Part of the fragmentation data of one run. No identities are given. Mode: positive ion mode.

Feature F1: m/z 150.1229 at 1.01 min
<pre>
49.987 / 12
90.989 / 16
104.005 / 12
106.066 / 19
117.064 / 14
120.080 / 39
121.086 / 10
134.096 / 51
135.106 / 100
136.106 / 9
</pre>

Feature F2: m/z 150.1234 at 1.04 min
<pre>
93.074 / 14
102.045 / 11
108.079 / 12
120.083 / 13
121.084 / 20
134.097 / 48
134.945 / 12
135.104 / 100
136.109 / 23
150.124 / 12
</pre>

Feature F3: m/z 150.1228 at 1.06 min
<pre>
93.072 / 13
103.053 / 16
106.065 / 18
120.080 / 12
122.093 / 14
133.079 / 15
134.097 / 39
134.945 / 19
135.104 / 100
136.106 / 23
</pre>

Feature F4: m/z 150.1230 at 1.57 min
<pre>
68.998 / 13
92.059 / 18
116.065 / 13
116.939 / 13
119.071 / 14
120.079 / 18
121.081 / 18
134.096 / 72
135.104 / 100
136.115 / 14
</pre>

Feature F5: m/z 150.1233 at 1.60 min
<pre>
75.937 / 15
116.930 / 20
117.060 / 13
118.908 / 15
120.080 / 30
132.082 / 14
134.097 / 87
135.105 / 100
136.109 / 12
150.127 / 14
</pre>

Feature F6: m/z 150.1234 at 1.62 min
<pre>
58.938 / 20
106.064 / 15
107.078 / 18
116.935 / 20
117.060 / 17
120.078 / 34
122.093 / 16
134.099 / 73
135.105 / 100
138.946 / 15
</pre>

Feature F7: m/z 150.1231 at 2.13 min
<pre>
101.983 / 12
105.124 / 8
107.076 / 10
117.070 / 11
120.080 / 12
121.090 / 7
134.096 / 21
134.945 / 7
135.105 / 100
136.107 / 14
</pre>

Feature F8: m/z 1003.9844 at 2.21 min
<pre>
158.969 / 15
317.119 / 15
782.198 / 14
809.539 / 12
840.428 / 13
912.975 / 14
943.991 / 100
944.230 / 12
945.005 / 39
949.245 / 12
</pre>

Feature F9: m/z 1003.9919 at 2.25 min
<pre>
777.684 / 12
824.150 / 12
848.559 / 8
853.645 / 12
878.064 / 6
943.992 / 100
944.982 / 45
945.116 / 9
945.996 / 8
946.036 / 9
</pre>

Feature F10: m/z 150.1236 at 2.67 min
<pre>
107.074 / 8
108.081 / 11
119.079 / 13
120.082 / 42
121.083 / 12
131.949 / 8
134.097 / 67
134.940 / 9
135.104 / 100
136.107 / 25
</pre>

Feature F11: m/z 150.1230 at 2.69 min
<pre>
94.064 / 17
104.012 / 7
105.053 / 8
120.081 / 21
121.090 / 10
132.078 / 8
134.097 / 45
134.948 / 8
135.106 / 100
136.105 / 9
</pre>

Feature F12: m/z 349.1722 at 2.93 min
<pre>
131.983 / 82
218.932 / 82
234.905 / 78
246.864 / 73
269.054 / 97
275.841 / 75
286.870 / 85
286.920 / 98
289.146 / 100
305.350 / 75
</pre>

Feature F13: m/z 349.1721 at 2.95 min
<pre>
136.973 / 83
163.074 / 90
180.929 / 100
195.045 / 77
205.079 / 77
237.072 / 94
246.895 / 79
252.910 / 79
273.894 / 90
299.901 / 79
</pre>

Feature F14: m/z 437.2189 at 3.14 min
<pre>
154.967 / 71
256.031 / 74
283.730 / 100
295.958 / 99
312.173 / 66
314.883 / 69
322.350 / 77
337.191 / 79
358.875 / 75
385.884 / 78
</pre>

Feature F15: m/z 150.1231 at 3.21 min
<pre>
106.064 / 7
112.987 / 7
116.935 / 7
116.986 / 8
118.066 / 8
120.081 / 39
121.086 / 15
134.097 / 52
135.105 / 100
136.107 / 17
</pre>

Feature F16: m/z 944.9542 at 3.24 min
<pre>
277.092 / 81
295.161 / 100
370.156 / 94
489.491 / 75
591.892 / 68
610.871 / 79
734.431 / 100
754.703 / 97
792.092 / 68
808.684 / 63
</pre>

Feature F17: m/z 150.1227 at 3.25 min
<pre>
97.993 / 4
107.076 / 4
108.083 / 4
116.934 / 9
120.080 / 17
120.148 / 4
134.097 / 39
135.104 / 100
136.106 / 11
148.110 / 6
</pre>

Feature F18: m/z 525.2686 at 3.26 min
<pre>
118.984 / 82
180.117 / 81
289.028 / 85
297.123 / 74
356.981 / 92
380.186 / 69
408.827 / 72
413.861 / 100
423.229 / 68
458.822 / 78
</pre>

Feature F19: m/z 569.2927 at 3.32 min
<pre>
115.964 / 66
195.101 / 69
304.072 / 63
315.929 / 85
361.882 / 76
412.154 / 69
438.330 / 69
444.850 / 100
455.354 / 77
464.788 / 84
</pre>

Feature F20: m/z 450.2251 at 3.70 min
<pre>
109.105 / 78
111.041 / 79
115.076 / 97
151.111 / 90
299.880 / 71
334.926 / 93
350.055 / 76
354.009 / 100
379.073 / 82
447.232 / 90
</pre>

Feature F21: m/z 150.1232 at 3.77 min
<pre>
94.064 / 6
107.086 / 6
120.082 / 17
121.090 / 8
122.100 / 8
132.073 / 6
134.096 / 45
135.105 / 100
136.029 / 6
136.110 / 7
</pre>

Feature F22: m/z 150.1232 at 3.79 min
<pre>
91.054 / 8
106.059 / 7
108.002 / 9
120.022 / 7
120.081 / 21
121.084 / 8
134.097 / 65
135.105 / 100
136.107 / 17
139.094 / 7
</pre>

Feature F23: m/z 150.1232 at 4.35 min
<pre>
95.071 / 9
103.053 / 6
106.065 / 6
116.931 / 9
117.067 / 6
120.082 / 47
122.099 / 7
134.097 / 70
135.105 / 100
136.108 / 19
</pre>

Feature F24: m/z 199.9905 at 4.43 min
<pre>
101.949 / 26
122.950 / 55
132.955 / 20
140.961 / 100
150.956 / 44
156.969 / 23
158.967 / 80
159.941 / 18
174.971 / 23
176.980 / 48
</pre>

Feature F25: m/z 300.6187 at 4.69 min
<pre>
107.086 / 83
119.086 / 100
199.096 / 78
222.138 / 81
234.101 / 50
235.133 / 90
244.135 / 100
253.137 / 85
257.019 / 59
262.141 / 55
</pre>

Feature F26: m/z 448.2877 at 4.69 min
<pre>
133.099 / 33
158.082 / 73
199.145 / 33
209.133 / 35
227.143 / 64
229.155 / 32
255.190 / 29
295.201 / 32
337.253 / 100
412.284 / 43
</pre>

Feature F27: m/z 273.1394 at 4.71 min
<pre>
108.087 / 70
113.986 / 100
181.098 / 50
205.222 / 48
231.144 / 59
231.229 / 44
232.110 / 54
235.126 / 46
244.134 / 88
253.143 / 49
</pre>

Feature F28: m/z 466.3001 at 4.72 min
<pre>
158.083 / 24
209.133 / 35
213.164 / 27
225.162 / 23
227.144 / 36
319.243 / 51
337.252 / 97
338.256 / 26
412.285 / 100
413.286 / 37
</pre>

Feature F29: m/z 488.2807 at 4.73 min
<pre>
98.019 / 30
148.003 / 27
151.084 / 24
213.972 / 27
260.075 / 26
362.405 / 24
388.080 / 28
413.260 / 75
414.263 / 51
470.290 / 100
</pre>

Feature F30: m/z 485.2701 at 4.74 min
<pre>
141.093 / 94
197.081 / 76
341.132 / 89
349.047 / 79
356.244 / 79
364.097 / 79
412.292 / 100
423.245 / 93
429.186 / 77
431.304 / 92
</pre>

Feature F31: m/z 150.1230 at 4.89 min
<pre>
106.065 / 4
107.087 / 4
116.950 / 3
117.075 / 6
120.080 / 23
122.095 / 6
134.097 / 50
135.105 / 100
136.108 / 13
136.138 / 5
</pre>

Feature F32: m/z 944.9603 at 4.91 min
<pre>
192.941 / 60
287.201 / 67
337.163 / 65
337.203 / 69
370.183 / 100
515.181 / 82
738.736 / 62
801.750 / 71
851.025 / 88
862.717 / 62
</pre>

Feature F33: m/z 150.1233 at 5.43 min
<pre>
93.070 / 5
94.066 / 6
106.066 / 5
119.080 / 4
120.080 / 22
121.085 / 5
134.097 / 35
135.105 / 100
136.108 / 11
137.112 / 6
</pre>

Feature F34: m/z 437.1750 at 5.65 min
<pre>
148.008 / 66
157.062 / 78
207.105 / 100
212.070 / 79
221.137 / 74
262.862 / 64
291.232 / 70
295.178 / 81
303.120 / 91
335.178 / 68
</pre>

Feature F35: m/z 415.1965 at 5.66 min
<pre>
91.056 / 7
103.052 / 12
105.077 / 8
107.088 / 7
117.068 / 11
119.086 / 100
120.088 / 14
135.081 / 22
195.888 / 7
249.183 / 7
</pre>

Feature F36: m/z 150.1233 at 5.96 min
<pre>
93.068 / 2
106.066 / 4
107.072 / 4
119.072 / 4
120.082 / 22
134.098 / 48
135.105 / 100
136.107 / 16
137.113 / 2
150.127 / 19
</pre>

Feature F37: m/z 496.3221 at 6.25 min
<pre>
104.109 / 32
154.999 / 15
184.074 / 100
185.076 / 29
233.152 / 14
245.020 / 13
314.272 / 15
412.841 / 13
431.230 / 14
494.333 / 15
</pre>

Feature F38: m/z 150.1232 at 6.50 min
<pre>
91.055 / 3
93.071 / 2
103.053 / 2
106.066 / 2
107.072 / 2
115.057 / 2
120.081 / 25
134.097 / 53
135.105 / 100
136.109 / 20
</pre>

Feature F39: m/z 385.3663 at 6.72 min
<pre>
121.103 / 14
134.963 / 22
138.068 / 14
151.087 / 16
161.925 / 13
165.165 / 15
272.802 / 21
324.327 / 100
325.328 / 29
383.203 / 14
</pre>

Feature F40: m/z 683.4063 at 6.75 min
<pre>
244.294 / 71
263.198 / 66
294.136 / 79
317.133 / 79
335.254 / 74
412.882 / 68
480.877 / 82
507.257 / 81
549.892 / 100
555.230 / 81
</pre>

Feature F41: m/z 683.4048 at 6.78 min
<pre>
133.086 / 79
311.235 / 70
365.211 / 64
371.191 / 74
376.891 / 73
377.227 / 74
391.160 / 65
391.857 / 69
407.244 / 100
532.779 / 67
</pre>

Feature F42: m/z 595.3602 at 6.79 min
<pre>
158.963 / 70
267.090 / 66
279.157 / 78
289.939 / 62
315.191 / 100
317.137 / 64
344.925 / 63
478.354 / 70
561.324 / 66
593.404 / 67
</pre>

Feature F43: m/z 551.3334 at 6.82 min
<pre>
133.976 / 65
186.092 / 85
194.931 / 73
205.088 / 69
211.100 / 85
293.171 / 65
363.285 / 73
379.236 / 69
487.838 / 68
549.361 / 100
</pre>

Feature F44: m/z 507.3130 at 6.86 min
<pre>
137.134 / 62
209.152 / 72
216.928 / 67
237.146 / 79
251.138 / 69
278.136 / 66
409.097 / 62
425.902 / 60
443.344 / 100
447.304 / 74
</pre>

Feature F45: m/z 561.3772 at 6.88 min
<pre>
135.001 / 43
158.961 / 44
163.072 / 51
225.111 / 44
288.926 / 100
292.901 / 44
293.177 / 52
498.483 / 54
539.696 / 44
559.385 / 45
</pre>

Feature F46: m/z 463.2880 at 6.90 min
<pre>
210.121 / 99
263.195 / 94
291.232 / 73
317.115 / 80
317.215 / 74
345.368 / 100
376.261 / 92
377.198 / 92
401.170 / 97
419.169 / 77
</pre>

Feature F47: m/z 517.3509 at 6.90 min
<pre>
104.106 / 100
193.044 / 33
226.952 / 45
255.191 / 34
281.910 / 32
300.926 / 32
345.209 / 33
447.220 / 30
459.260 / 40
498.306 / 31
</pre>

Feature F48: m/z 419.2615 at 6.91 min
<pre>
135.014 / 50
135.116 / 66
165.089 / 60
220.933 / 52
278.911 / 50
280.048 / 49
302.893 / 50
359.264 / 100
411.221 / 68
417.257 / 50
</pre>

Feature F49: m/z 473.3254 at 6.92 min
<pre>
132.971 / 64
139.075 / 73
179.114 / 100
195.065 / 73
274.924 / 71
308.940 / 71
335.156 / 73
415.320 / 70
435.307 / 69
459.343 / 71
</pre>

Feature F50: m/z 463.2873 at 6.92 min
<pre>
107.965 / 65
201.092 / 70
291.191 / 81
293.365 / 66
294.318 / 80
312.324 / 77
314.213 / 65
392.177 / 68
404.290 / 100
405.313 / 64
</pre>

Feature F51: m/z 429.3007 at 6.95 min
<pre>
103.037 / 62
113.062 / 58
158.959 / 61
168.035 / 69
219.135 / 52
222.937 / 53
311.299 / 100
312.296 / 77
315.194 / 57
371.218 / 55
</pre>

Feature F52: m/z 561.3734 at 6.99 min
<pre>
123.078 / 74
218.926 / 100
238.116 / 71
263.121 / 88
267.191 / 80
310.919 / 83
335.210 / 71
367.187 / 72
423.164 / 71
512.578 / 78
</pre>

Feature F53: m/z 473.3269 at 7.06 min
<pre>
123.041 / 84
181.085 / 77
193.085 / 89
295.848 / 90
346.864 / 82
364.211 / 82
415.259 / 87
435.202 / 100
455.240 / 87
455.316 / 84
</pre>

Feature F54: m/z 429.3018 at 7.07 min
<pre>
123.041 / 82
142.131 / 70
147.114 / 73
157.085 / 82
158.963 / 100
293.211 / 93
311.294 / 85
316.088 / 75
334.842 / 88
341.227 / 76
</pre>

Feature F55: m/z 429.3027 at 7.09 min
<pre>
158.967 / 100
199.068 / 78
222.153 / 87
243.012 / 88
253.148 / 78
261.200 / 87
264.909 / 97
296.109 / 82
311.295 / 82
313.888 / 77
</pre>

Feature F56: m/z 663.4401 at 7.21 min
<pre>
115.074 / 91
226.952 / 90
236.133 / 94
247.214 / 82
300.908 / 100
355.047 / 93
363.137 / 99
420.278 / 81
493.219 / 96
661.402 / 82
</pre>

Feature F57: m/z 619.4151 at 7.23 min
<pre>
104.074 / 79
117.092 / 91
138.913 / 100
319.249 / 78
364.237 / 75
418.847 / 81
457.259 / 84
468.802 / 75
471.778 / 87
616.180 / 82
</pre>

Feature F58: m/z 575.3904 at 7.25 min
<pre>
135.005 / 100
177.130 / 68
235.119 / 74
271.128 / 82
277.158 / 72
286.944 / 92
360.219 / 68
391.203 / 71
405.899 / 92
524.478 / 79
</pre>

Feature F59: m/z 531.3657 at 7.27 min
<pre>
123.085 / 74
211.102 / 69
285.140 / 69
305.907 / 99
311.994 / 100
341.168 / 69
377.223 / 71
429.335 / 74
444.354 / 81
511.421 / 79
</pre>

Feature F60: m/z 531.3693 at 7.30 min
<pre>
132.982 / 88
140.142 / 95
158.968 / 95
221.113 / 86
279.196 / 100
314.851 / 92
376.991 / 83
471.332 / 100
487.344 / 85
515.370 / 86
</pre>

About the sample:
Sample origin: Acropora yongei
Instrument: maXis
Extract: 70% methanol
Method: C18 UPLC, positive ESI, maXis Q-TOF
Material: coral tissue extract
Title: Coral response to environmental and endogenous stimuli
